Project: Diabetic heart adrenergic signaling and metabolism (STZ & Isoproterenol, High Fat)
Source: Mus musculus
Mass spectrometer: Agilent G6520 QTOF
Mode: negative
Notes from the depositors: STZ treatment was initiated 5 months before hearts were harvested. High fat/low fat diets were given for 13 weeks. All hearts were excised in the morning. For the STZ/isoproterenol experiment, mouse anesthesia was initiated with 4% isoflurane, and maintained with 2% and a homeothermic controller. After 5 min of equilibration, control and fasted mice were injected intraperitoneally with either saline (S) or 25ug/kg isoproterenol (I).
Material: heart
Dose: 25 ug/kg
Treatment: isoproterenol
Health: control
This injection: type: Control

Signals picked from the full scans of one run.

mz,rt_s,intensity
198.945,1188,3.4e3
366.911,1188,3.2e3
287.938,1188,2.1e3
270.928,1188,1.8e3
171.057,1188,1.4e3
365.916,1188,8.0e2
289.934,1189,1.3e3
455.081,1190,1.9e3
174.948,1190,1.3e3
116.953,1190,8.5e2
258.910,1191,3.3e3
292.879,1191,2.2e3
214.904,1191,1.5e3
310.889,1191,1.4e3
257.914,1191,8.4e2
233.914,1192,2.7e3
234.911,1192,2.6e3
580.025,1192,1.5e3
196.894,1192,1.3e3
364.876,1192,1.1e3
307.063,1192,9.6e2
312.893,1192,7.8e2
643.096,1194,1.3e3
386.011,1197,1.4e3
230.987,1198,2.5e3
513.025,1198,9.3e2
435.049,1199,1.1e3
359.076,1199,1.0e3
789.006,1199,9.4e2
200.977,1199,8.8e2
517.018,1199,7.7e2
405.003,1200,1.7e3
465.983,1200,1.7e3
581.961,1201,1.3e3
657.943,1201,1.2e3
587.952,1201,1.0e3
423.013,1202,2.4e3
360.059,1202,2.1e3
737.057,1202,2.1e3
150.972,1202,2.1e3
421.968,1202,1.7e3
251.118,1202,1.6e3
207.061,1202,1.3e3
301.953,1202,1.2e3
540.095,1202,9.7e2
580.968,1203,2.0e3
653.116,1203,1.8e3
639.931,1203,1.5e3
1084.109,1203,1.3e3
775.026,1203,1.2e3
1100.085,1203,1.2e3
560.052,1203,1.0e3
730.095,1203,1.0e3
770.067,1203,8.7e2
419.972,1204,3.4e3
483.980,1204,1.4e3
773.034,1204,1.3e3
449.015,1204,1.1e3
707.113,1204,8.4e2
428.033,1205,3.7e3
369.025,1205,3.7e3
426.004,1205,2.7e3
509.978,1205,1.8e3
138.973,1205,1.7e3
527.986,1205,1.3e3
775.034,1205,1.2e3
234.907,1205,1.0e3
107.031,1205,9.2e2
718.054,1205,9.0e2
390.005,1206,1.6e3
372.037,1206,1.6e3
738.057,1206,7.7e2
701.082,1207,2.0e3
408.003,1207,1.3e3
441.955,1207,1.1e3
704.127,1208,2.2e3
192.981,1208,1.8e3
1078.104,1208,1.6e3
588.051,1208,1.4e3
791.004,1208,7.8e2
1040.147,1209,2.6e3
407.005,1209,2.3e3
717.060,1209,2.3e3
516.033,1209,1.4e3
733.050,1209,1.3e3
432.001,1209,1.2e3
576.051,1209,1.1e3
709.111,1209,1.1e3
387.998,1209,8.8e2
795.011,1209,8.0e2
429.036,1209,7.7e2
735.050,1210,9.6e2
835.028,1211,1.5e3
851.006,1211,1.1e3
529.975,1211,1.1e3
523.948,1211,9.7e2
467.008,1212,2.1e3
813.049,1212,1.9e3
545.935,1212,1.4e3
459.031,1212,1.3e3
487.979,1212,1.3e3
836.994,1212,8.2e2
485.970,1213,2.7e3
604.051,1213,2.6e3
564.965,1213,1.2e3
603.938,1213,1.2e3
467.993,1213,1.0e3
583.945,1213,9.1e2
459.982,1214,2.9e3
601.926,1214,1.3e3
200.940,1214,1.0e3
683.924,1214,8.8e2
114.927,1215,2.3e3
565.945,1215,1.2e3
338.872,1215,1.2e3
165.009,1216,1.4e3
412.854,1216,8.2e2
1033.908,1217,2.7e3
318.862,1217,1.0e3
262.888,1217,7.7e2
121.023,1218,2.1e3
452.794,1219,1.0e3
165.012,1219,1.0e3
454.811,1221,1.2e3
298.853,1221,9.5e2
220.890,1221,9.4e2
428.835,1221,8.6e2
693.951,1221,7.7e2
158.921,1222,1.7e3
436.803,1223,2.4e3
358.868,1223,1.4e3
238.891,1223,1.3e3
514.766,1223,8.2e2
336.874,1224,3.2e3
352.844,1225,1.8e3
414.829,1225,1.0e3
315.869,1225,8.6e2
178.961,1225,8.1e2
356.835,1226,3.1e3
376.827,1226,1.4e3
354.834,1226,1.1e3
138.926,1226,8.2e2
118.945,1227,2.9e3
96.964,1227,2.9e3
258.905,1227,9.2e2
452.802,1227,9.2e2
472.799,1227,7.8e2
1017.937,1228,2.3e3
316.866,1228,1.4e3
237.892,1228,1.2e3
280.898,1228,1.1e3
297.859,1228,1.0e3
340.864,1228,1.0e3
677.998,1228,9.8e2
531.255,1228,9.4e2
360.861,1229,1.1e3
278.906,1229,7.9e2
196.913,1229,7.8e2
356.839,1230,3.2e3
454.805,1230,1.4e3
514.763,1230,1.2e3
256.891,1230,1.1e3
330.871,1231,2.2e3
276.878,1231,1.3e3
505.241,1231,1.1e3
200.936,1232,1.0e3
398.833,1232,8.0e2
1001.884,1232,8.0e2
394.831,1234,2.2e3
358.863,1234,1.3e3
434.809,1235,2.8e3
175.937,1235,1.1e3
298.857,1236,1.3e3
354.835,1236,1.0e3
156.928,1237,2.8e3
315.868,1237,1.3e3
152.920,1237,9.2e2
999.891,1237,7.7e2
693.957,1238,8.6e2
434.803,1239,2.8e3
214.881,1239,1.7e3
392.843,1239,1.6e3
278.851,1239,8.9e2
338.871,1240,1.7e3
178.876,1240,1.3e3
134.917,1240,8.2e2
358.862,1241,1.0e3
450.817,1242,1.7e3
158.923,1242,1.1e3
505.245,1242,8.3e2
512.772,1242,8.3e2
276.874,1243,1.3e3
291.017,1243,9.6e2
360.858,1243,8.5e2
347.035,1244,1.4e3
134.887,1245,9.8e2
260.993,1246,8.7e2
391.856,1246,8.2e2
330.879,1247,2.6e3
938.970,1247,8.8e2
237.891,1247,8.6e2
435.799,1247,8.6e2
476.809,1248,1.3e3
152.919,1249,1.2e3
178.879,1249,1.1e3
170.887,1249,8.0e2
194.896,1250,2.9e3
262.994,1251,3.6e3
330.884,1251,2.5e3
398.838,1251,1.1e3
416.841,1251,7.9e2
272.871,1252,1.8e3
260.900,1252,1.0e3
200.938,1253,1.1e3
354.838,1254,1.6e3
449.278,1254,8.0e2
272.868,1255,2.1e3
408.860,1255,7.7e2
390.853,1256,3.0e3
432.808,1256,2.1e3
357.078,1256,2.0e3
373.840,1256,8.5e2
229.001,1257,1.9e3
134.894,1257,1.0e3
235.903,1258,2.2e3
292.877,1259,1.5e3
133.005,1259,7.9e2
233.915,1262,1.8e3
983.974,1263,1.0e3
260.904,1263,8.1e2
307.067,1264,1.0e3
288.903,1265,2.1e3
332.846,1268,1.1e3
116.945,1269,1.1e3
259.908,1269,9.5e2
337.879,1270,8.7e2
132.925,1271,8.3e2
196.899,1273,1.4e3
116.950,1273,1.2e3
260.995,1273,1.2e3
112.931,1273,1.1e3
198.942,1274,1.8e3
214.907,1275,1.8e3
257.913,1276,1.0e3
294.876,1276,1.0e3
487.263,1277,1.2e3
335.887,1278,9.4e2
476.074,1280,9.0e2
959.944,1281,8.6e2
290.893,1281,7.8e2
176.037,1281,7.7e2
364.875,1282,1.9e3
709.919,1282,1.6e3
461.255,1282,1.2e3
314.893,1282,8.2e2
370.857,1282,8.0e2
233.914,1283,3.8e3
268.890,1283,1.0e3
370.852,1283,7.9e2
310.890,1284,2.3e3
138.933,1284,9.8e2
275.206,1284,8.0e2
210.922,1285,2.4e3
214.904,1285,1.9e3
292.880,1286,3.7e3
330.848,1286,8.3e2
580.025,1287,1.8e3
293.879,1287,1.0e3
358.108,1288,1.2e3
280.226,1288,7.7e2
261.063,1289,1.2e3
421.989,1290,1.0e3
133.006,1290,8.3e2
399.991,1291,1.9e3
428.822,1291,1.2e3
440.011,1292,1.7e3
419.995,1292,1.4e3
261.059,1292,1.4e3
247.046,1293,2.8e3
732.057,1293,2.3e3
198.944,1293,1.7e3
748.031,1293,8.3e2
96.964,1294,1.0e3
405.992,1294,9.4e2
1058.113,1294,8.1e2
524.934,1295,8.3e2
734.020,1296,1.5e3
484.965,1296,1.2e3
564.941,1296,1.1e3
482.953,1296,9.6e2
442.938,1297,1.3e3
658.927,1297,1.2e3
906.082,1297,8.6e2
450.003,1297,8.6e2
1103.041,1297,7.7e2
450.998,1298,3.1e3
755.011,1298,3.0e3
466.977,1298,2.4e3
390.989,1298,2.2e3
510.962,1298,1.5e3
150.972,1298,1.5e3
640.917,1298,1.5e3
350.031,1298,1.3e3
528.973,1298,1.3e3
703.049,1298,1.2e3
422.944,1298,9.8e2
420.952,1299,1.7e3
267.062,1299,1.5e3
1087.066,1299,1.1e3
373.024,1299,1.1e3
138.972,1299,1.1e3
739.026,1300,2.7e3
1065.084,1300,2.7e3
192.981,1300,1.1e3
422.949,1300,9.6e2
588.938,1300,8.7e2
737.015,1300,8.6e2
386.985,1301,1.4e3
312.892,1301,9.1e2
369.175,1301,7.9e2
761.009,1301,7.9e2
201.017,1302,7.9e2
524.927,1303,1.6e3
776.998,1303,9.9e2
408.987,1304,8.6e2
178.881,1305,2.0e3
117.923,1305,1.1e3
132.893,1305,9.7e2
159.883,1306,2.6e3
177.887,1306,2.5e3
428.822,1306,1.5e3
432.987,1306,1.1e3
192.902,1307,3.6e3
159.885,1307,2.2e3
270.879,1308,1.9e3
275.869,1308,7.9e2
229.001,1309,9.8e2
487.264,1309,9.6e2
346.047,1312,1.4e3
201.015,1314,9.0e2
114.998,1315,1.1e3
227.057,1315,1.1e3
388.981,1315,8.7e2
155.038,1316,3.7e3
96.003,1316,1.0e3
173.049,1316,9.2e2
132.023,1317,3.5e3
405.058,1317,2.2e3
168.022,1317,2.0e3
336.004,1317,1.9e3
311.036,1317,1.7e3
407.265,1317,1.4e3
285.059,1317,8.7e2
208.925,1319,3.7e3
320.038,1319,1.1e3
422.071,1319,8.3e2
330.561,1320,3.6e3
233.914,1320,3.0e3
292.879,1320,3.0e3
214.906,1320,1.6e3
262.993,1320,1.2e3
684.117,1320,1.2e3
210.922,1321,2.2e3
364.876,1321,1.4e3
288.899,1322,2.9e3
234.912,1322,2.8e3
310.889,1322,1.6e3
337.884,1322,9.2e2
686.101,1322,8.5e2
308.996,1323,1.4e3
386.973,1324,1.6e3
125.017,1325,1.5e3
259.911,1325,1.1e3
332.017,1326,1.4e3
687.029,1326,9.6e2
603.939,1329,1.2e3
256.225,1331,8.5e2
198.945,1332,2.4e3
300.999,1332,1.2e3
410.068,1333,1.5e3
198.993,1333,9.6e2
449.935,1334,2.0e3
228.963,1334,1.9e3
412.064,1334,1.2e3
452.931,1335,1.5e3
295.132,1335,8.3e2
579.008,1337,2.4e3
286.909,1338,1.2e3
234.974,1338,9.2e2
250.960,1338,7.9e2
112.041,1339,1.1e3
375.959,1339,9.1e2
116.019,1340,1.7e3
169.000,1340,1.2e3
248.966,1341,1.4e3
270.948,1341,1.1e3
286.913,1342,1.1e3
451.931,1343,2.2e3
425.077,1343,2.2e3
194.928,1343,1.1e3
